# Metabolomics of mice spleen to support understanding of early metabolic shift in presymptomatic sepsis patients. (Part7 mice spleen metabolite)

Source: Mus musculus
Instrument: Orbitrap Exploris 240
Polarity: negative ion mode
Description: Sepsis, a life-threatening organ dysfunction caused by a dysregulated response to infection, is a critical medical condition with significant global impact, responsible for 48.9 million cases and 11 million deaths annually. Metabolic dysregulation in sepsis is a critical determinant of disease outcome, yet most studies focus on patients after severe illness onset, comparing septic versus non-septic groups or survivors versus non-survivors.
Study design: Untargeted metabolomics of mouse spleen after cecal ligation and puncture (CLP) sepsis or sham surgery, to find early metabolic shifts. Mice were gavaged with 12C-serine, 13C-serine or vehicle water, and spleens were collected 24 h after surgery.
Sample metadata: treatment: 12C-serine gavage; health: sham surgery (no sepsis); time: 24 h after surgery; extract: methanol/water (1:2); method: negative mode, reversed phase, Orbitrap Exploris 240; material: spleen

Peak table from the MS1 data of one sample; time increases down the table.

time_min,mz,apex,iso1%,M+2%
6.54,916.460,9.3e4,133,-
6.55,343.199,5.9e4,-,-
6.56,867.922,4.8e4,171,-
6.57,833.957,1.3e5,58,-
6.57,92.920,1.0e5,-,-
6.57,133.907,6.0e4,-,-
6.58,654.335,1.0e5,83,-
6.58,538.245,8.9e4,70,-
6.58,187.842,3.3e4,-,-
6.59,368.036,1.5e5,-,-
6.59,407.215,1.1e5,-,-
6.59,375.171,9.9e4,-,-
6.59,370.033,9.3e4,-,-
6.59,380.062,8.9e4,-,-
6.59,645.811,7.5e4,-,-
6.59,343.096,6.4e4,-,-
6.61,530.187,1.9e5,-,-
6.61,286.177,1.3e5,-,-
6.61,479.190,1.2e5,-,-
6.61,390.225,1.1e5,-,-
6.61,300.193,1.1e5,-,-
6.61,382.193,8.5e4,-,-
6.61,413.204,7.4e4,-,-
6.61,303.926,3.3e4,-,-
6.62,462.200,7.7e4,-,-
6.63,555.315,4.3e4,-,-
6.64,390.204,3.9e4,-,-
6.65,326.209,6.8e4,-,-
6.66,904.960,6.8e4,125,-
6.66,159.066,5.3e4,-,-
6.67,373.188,1.9e5,-,-
6.67,241.119,4.7e4,-,-
6.68,388.094,1.8e5,-,-
6.68,954.803,6.8e4,204,-
6.68,916.794,6.7e4,-,-
6.69,261.125,2.1e5,14,-
6.71,330.204,9.8e4,-,-
6.71,195.874,7.7e4,-,-
6.71,318.798,5.1e4,-,-
6.71,364.188,4.9e4,-,-
